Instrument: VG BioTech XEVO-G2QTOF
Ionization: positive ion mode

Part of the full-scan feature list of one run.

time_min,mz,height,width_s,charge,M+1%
2.68,89.040,2.9e2,3,-,-
2.69,89.036,2.3e2,5,-,-
2.71,89.110,9.2e1,5,-,-
2.79,146.060,1.0e3,5,-,-
2.79,118.065,4.4e2,5,-,-
2.79,91.053,1.2e2,3,-,-
2.80,188.070,1.1e3,3,-,-
2.80,117.069,6.4e1,3,-,-
2.82,115.055,8.4e1,2,-,-
2.87,117.033,5.3e2,3,-,-
2.88,265.154,2.5e3,3,1,22
2.89,177.054,3.0e3,3,1,12
2.89,145.027,1.7e3,3,1,12
2.89,149.057,1.9e2,4,-,-
2.89,89.036,1.6e2,3,-,-
2.89,89.039,1.7e2,3,-,-
2.90,72.081,7.4e1,2,-,-
2.90,248.128,4.1e2,3,-,-
2.91,249.128,8.9e1,2,-,-
2.91,115.086,6.3e1,3,-,-
2.95,145.030,1.5e2,5,-,-
3.05,309.090,6.4e2,2,-,-
3.09,163.038,3.4e3,4,-,-
3.09,117.033,8.6e2,4,1,11
3.10,145.028,1.5e3,4,-,-
3.10,135.043,9.4e2,4,1,12
3.10,107.046,1.4e2,6,-,-
3.19,581.232,7.3e2,3,1,31
3.19,419.176,1.6e2,2,-,-
3.19,163.043,1.8e2,2,-,-
3.37,107.048,2.5e1,4,-,-
3.42,163.038,4.6e2,4,-,-
3.44,603.213,4.9e2,2,-,-
3.54,235.179,1.1e3,4,1,15
3.54,86.096,1.1e3,4,1,6
3.56,86.098,3.6e2,2,-,-
3.71,131.049,5.6e2,2,1,13
3.71,202.122,3.7e2,3,-,-
3.72,103.053,1.6e2,3,-,-
3.72,72.080,8.3e1,2,-,-
3.73,220.152,5.4e1,1,-,-
3.89,648.211,5.2e3,2,1,41
3.89,630.199,2.6e3,3,-,-
3.89,509.180,1.2e3,2,-,-
3.89,145.065,4.9e1,3,-,-
3.96,121.063,2.4e2,5,-,-
4.00,177.054,1.2e3,3,-,-
4.00,145.027,4.4e2,3,-,-
4.05,121.063,1.4e2,3,-,-
4.25,630.201,1.2e3,3,1,39
4.26,632.227,7.8e1,2,-,-
4.32,834.294,2.9e2,4,-,-
4.33,817.271,5.1e1,3,-,-
4.41,630.188,1.3e2,2,-,-
4.42,491.165,2.6e2,1,-,-
4.42,473.160,4.9e1,3,-,-
4.43,122.027,4.2e2,3,-,-
4.43,509.165,2.0e2,3,-,-
4.43,527.183,1.1e2,3,-,-
4.43,464.182,5.6e1,4,-,-
4.44,648.211,3.8e3,3,1,39
4.44,509.186,6.0e2,3,-,-
4.44,630.199,3.0e2,2,1,54
4.44,612.183,1.6e2,3,-,-
4.44,509.179,7.2e2,3,-,-
4.46,651.206,1.9e2,2,-,-
4.46,159.080,4.6e1,3,-,-
4.46,651.227,9.3e1,5,-,-
4.51,463.185,7.2e1,7,-,-
4.52,509.187,9.0e2,4,-,-
4.52,361.093,2.0e2,6,-,-
4.52,492.170,1.6e2,3,-,-
4.52,463.176,1.6e2,6,-,-
4.52,203.070,5.6e1,3,-,-
4.53,630.204,1.7e3,4,1,18
4.53,509.177,8.0e2,5,1,35
4.53,631.226,2.6e2,6,-,-
4.53,361.086,1.7e2,5,-,-
4.53,474.166,3.8e1,5,-,-
4.54,612.200,1.2e2,7,-,-
4.54,651.232,8.5e1,4,-,-
4.55,649.215,1.0e3,5,1,35
4.55,122.026,3.4e2,5,-,-
4.55,527.187,6.3e1,3,-,-
4.57,650.245,7.0e1,8,-,-
4.57,613.204,4.4e1,2,-,-
4.65,630.205,6.8e2,4,1,46
4.66,491.172,1.4e2,3,-,-
4.66,632.216,3.4e3,3,1,30
4.66,493.183,3.8e2,3,-,-
4.66,614.201,3.2e2,2,-,-
4.66,510.173,2.2e2,4,-,-
4.66,509.159,1.0e2,5,-,-
4.67,510.196,1.8e2,3,-,-
4.67,492.180,1.7e2,2,-,-
4.67,159.081,9.8e1,3,-,-
4.67,173.094,8.1e1,3,-,-
4.67,155.083,5.6e1,3,-,-
4.67,123.029,4.6e1,2,-,-
4.68,465.190,8.6e1,3,-,-
